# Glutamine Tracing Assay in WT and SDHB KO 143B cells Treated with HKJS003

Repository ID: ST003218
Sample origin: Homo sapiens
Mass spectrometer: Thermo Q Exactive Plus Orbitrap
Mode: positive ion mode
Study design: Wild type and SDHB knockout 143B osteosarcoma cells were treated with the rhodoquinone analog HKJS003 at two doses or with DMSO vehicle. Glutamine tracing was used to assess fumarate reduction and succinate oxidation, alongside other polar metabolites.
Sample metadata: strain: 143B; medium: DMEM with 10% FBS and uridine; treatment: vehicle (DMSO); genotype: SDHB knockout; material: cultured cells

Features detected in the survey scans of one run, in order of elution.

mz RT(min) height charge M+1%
280.188 9.33 6.9e4 - -
560.471 9.33 6.1e4 - -
186.149 9.33 4.3e4 - -
814.138 9.33 4.2e4 - -
241.031 9.35 3.3e5 - -
231.098 9.35 3.3e5 - -
156.991 9.35 1.4e5 - -
427.107 9.35 1.2e5 - -
279.686 9.35 1.1e5 - -
191.066 9.35 1.1e5 - -
652.054 9.35 1.0e5 - -
214.969 9.35 8.4e4 - -
283.130 9.35 7.1e4 - -
158.165 9.35 7.0e4 - -
232.095 9.35 5.5e4 - -
156.133 9.35 5.4e4 - -
278.136 9.35 5.0e4 - -
93.045 9.35 4.4e4 - -
251.201 9.35 4.3e4 - -
137.107 9.35 3.7e4 - -
196.010 9.38 1.5e5 - -
259.129 9.38 9.7e4 - -
184.097 9.38 7.1e4 - -
561.198 9.38 5.6e4 - -
235.111 9.38 5.5e4 - -
220.118 9.38 5.3e4 - -
460.206 9.38 5.2e4 - -
265.080 9.38 5.1e4 - -
165.068 9.38 4.6e4 - -
209.033 9.38 3.4e4 - -
74.103 9.38 3.1e4 - -
83.061 9.40 4.7e5 - -
275.171 9.40 3.1e5 - -
101.108 9.40 2.0e5 - -
280.150 9.40 1.6e5 - -
389.121 9.40 1.5e5 - -
283.153 9.40 1.2e5 - -
199.015 9.40 8.8e4 - -
331.070 9.40 7.6e4 - -
281.153 9.40 7.0e4 - -
192.088 9.40 5.9e4 - -
379.076 9.40 5.4e4 - -
526.432 9.40 4.3e4 - -
167.093 9.40 2.9e4 - -
225.173 9.42 4.9e5 - -
330.073 9.42 2.9e5 - -
234.077 9.42 2.8e5 - -
303.178 9.42 2.4e5 - -
284.172 9.42 2.2e5 - -
335.090 9.42 2.1e5 - -
222.029 9.42 2.1e5 - -
304.138 9.42 1.8e5 - -
129.139 9.42 1.7e5 - -
128.954 9.42 1.6e5 - -
312.178 9.42 1.4e5 - -
336.087 9.42 1.4e5 - -
112.112 9.42 1.2e5 - -
250.051 9.42 1.2e5 - -
228.037 9.42 1.2e5 - -
203.223 9.42 1.2e5 - -
402.135 9.42 1.1e5 - -
347.168 9.42 1.1e5 - -
274.990 9.42 1.1e5 - -
284.033 9.42 1.0e5 - -
176.069 9.42 1.0e5 - -
315.095 9.42 9.1e4 - -
89.108 9.42 8.0e4 - -
235.093 9.42 7.6e4 - -
251.167 9.42 7.2e4 - -
310.189 9.42 7.1e4 - -
157.074 9.42 6.6e4 - -
268.104 9.42 5.8e4 - -
513.140 9.42 5.6e4 - -
87.100 9.42 4.4e4 - -
193.085 9.42 4.2e4 - -
333.300 9.42 3.9e4 - -
145.170 9.42 3.8e4 - -
227.201 9.42 3.5e4 - -
213.124 9.42 3.3e4 - -
138.103 9.42 3.1e4 - -
298.097 9.42 2.9e4 - -
289.162 9.45 3.0e5 - -
261.156 9.45 1.6e5 - -
282.182 9.45 1.2e5 - -
436.075 9.45 1.2e5 - -
79.042 9.45 7.3e4 - -
158.986 9.45 6.9e4 - -
106.053 9.45 6.2e4 - -
178.059 9.45 6.1e4 - -
141.051 9.45 5.7e4 - -
346.047 9.45 5.6e4 - -
166.123 9.45 4.0e4 - -
74.090 9.45 3.4e4 - -
253.008 9.47 1.2e5 - -
339.264 9.47 4.5e4 - -
82.014 9.47 3.4e4 - -
326.014 9.50 9.8e4 - -
363.999 9.50 9.5e4 - -
262.907 9.50 8.0e4 - -
183.975 9.50 7.0e4 - -
